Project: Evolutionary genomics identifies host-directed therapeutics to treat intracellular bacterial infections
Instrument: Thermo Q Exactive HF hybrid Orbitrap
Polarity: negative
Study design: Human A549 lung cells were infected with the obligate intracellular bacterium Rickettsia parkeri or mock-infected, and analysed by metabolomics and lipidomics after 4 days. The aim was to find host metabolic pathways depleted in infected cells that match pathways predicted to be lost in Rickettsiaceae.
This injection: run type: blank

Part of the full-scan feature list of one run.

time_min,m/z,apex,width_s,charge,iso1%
12.70,450.0892,9.1e4,6,-,-
12.70,289.9920,7.9e4,5,-,-
12.70,471.0411,2.1e5,6,-,-
12.70,259.9008,9.3e4,4,-,-
12.70,301.9115,7.3e4,3,-,-
12.70,373.9404,7.3e4,3,-,-
12.71,340.9400,2.6e5,4,1,27
12.71,325.1664,1.5e5,7,-,-
12.71,328.9306,1.3e5,8,-,-
12.71,584.2731,8.0e4,3,-,-
12.71,437.0754,7.5e4,4,-,-
12.72,285.9786,2.0e5,3,-,-
12.72,501.0923,1.8e5,3,-,-
12.72,299.9942,1.4e5,8,-,-
12.72,315.1810,7.6e4,5,-,-
12.72,521.3702,7.3e4,3,-,-
12.72,555.2209,3.1e5,13,-,-
12.72,257.9837,3.0e5,3,-,-
12.72,243.9678,2.5e5,6,-,-
12.72,407.2836,1.8e5,3,-,-
12.72,413.0242,9.5e4,2,-,-
12.73,421.2993,2.5e5,4,1,35
12.73,519.1492,2.0e5,15,-,-
12.73,232.9243,1.8e5,2,-,-
12.73,401.1300,1.5e5,4,-,-
12.73,535.3862,1.2e5,2,-,-
12.73,478.2266,1.1e5,2,-,-
12.73,304.0340,8.5e4,5,-,-
12.73,422.0042,8.3e4,3,-,-
12.73,493.3389,7.0e4,2,-,-
12.74,230.0487,2.9e5,2,-,-
12.74,221.0039,2.0e5,3,-,-
12.74,259.9629,1.7e5,5,-,-
12.74,388.1618,1.3e5,3,-,-
12.74,235.9733,1.2e5,3,-,-
12.74,229.9885,9.5e4,5,-,-
12.75,223.0196,2.8e5,1,-,-
12.75,576.9737,2.7e5,1,-,-
12.75,701.0234,2.7e5,1,-,-
12.75,262.0209,2.5e5,3,-,-
12.75,494.9703,2.4e5,1,-,-
12.75,606.9637,2.4e5,1,-,-
12.75,620.9779,2.4e5,1,-,-
12.75,403.0004,2.4e5,1,-,-
12.75,633.0365,2.3e5,1,-,-
12.75,286.1116,2.3e5,2,-,-
12.75,302.0886,2.1e5,2,-,-
12.75,262.9762,2.0e5,1,-,-
12.75,412.9670,1.9e5,1,-,-
12.75,485.0035,1.8e5,3,-,-
12.75,435.0901,1.8e5,2,-,-
12.75,389.0057,1.8e5,1,-,-
12.75,769.0114,1.6e5,1,-,-
12.75,272.0962,1.6e5,2,-,-
12.75,306.9813,1.1e5,2,-,-
12.75,348.9662,1.1e5,1,-,-
12.75,452.9979,1.0e5,1,-,-
12.75,320.9969,9.1e4,1,-,-
12.75,411.1051,7.9e4,2,-,-
12.75,567.0285,7.9e4,2,-,-
12.75,351.0839,2.7e5,2,1,18
12.75,413.0032,2.1e5,2,-,-
12.75,301.7919,1.6e5,3,-,-
12.75,331.0002,1.6e5,2,-,-
12.75,560.9781,1.4e5,2,-,-
12.75,480.9908,1.3e5,2,-,-
12.75,495.0068,1.3e5,2,-,-
12.75,546.9626,1.2e5,1,-,-
12.75,234.9756,1.1e5,3,-,-
12.75,562.9936,1.1e5,1,-,-
12.75,427.0189,1.1e5,3,-,-
12.75,628.9663,9.9e4,2,-,-
12.75,465.1704,9.9e4,2,-,-
12.75,328.2365,9.7e4,6,-,-
12.75,577.0101,9.5e4,1,-,-
12.75,345.0157,9.4e4,13,-,-
12.75,316.9840,8.7e4,1,-,-
12.75,642.9823,8.0e4,2,-,-
12.75,511.0671,7.9e4,3,1,49
12.75,492.9913,7.9e4,10,-,-
12.75,440.3106,6.8e4,2,-,-
12.76,282.9483,2.3e5,6,-,-
12.76,268.9328,1.7e5,4,-,-
12.76,432.9390,1.7e5,2,-,-
12.76,514.9426,1.0e5,2,-,-
12.76,500.9269,7.8e4,2,-,-
12.76,336.9203,7.1e4,2,-,-
12.77,364.9514,1.6e5,5,-,-
12.77,446.9549,1.2e5,4,-,-
12.78,260.8734,1.1e5,5,-,-
12.79,478.9753,8.3e4,9,-,-
12.83,328.9845,9.9e4,10,-,-
12.84,314.9689,7.6e4,13,-,-
12.84,410.9878,9.1e4,13,1,13
12.85,396.9719,1.0e5,12,-,-
12.87,246.9812,7.8e4,17,-,-
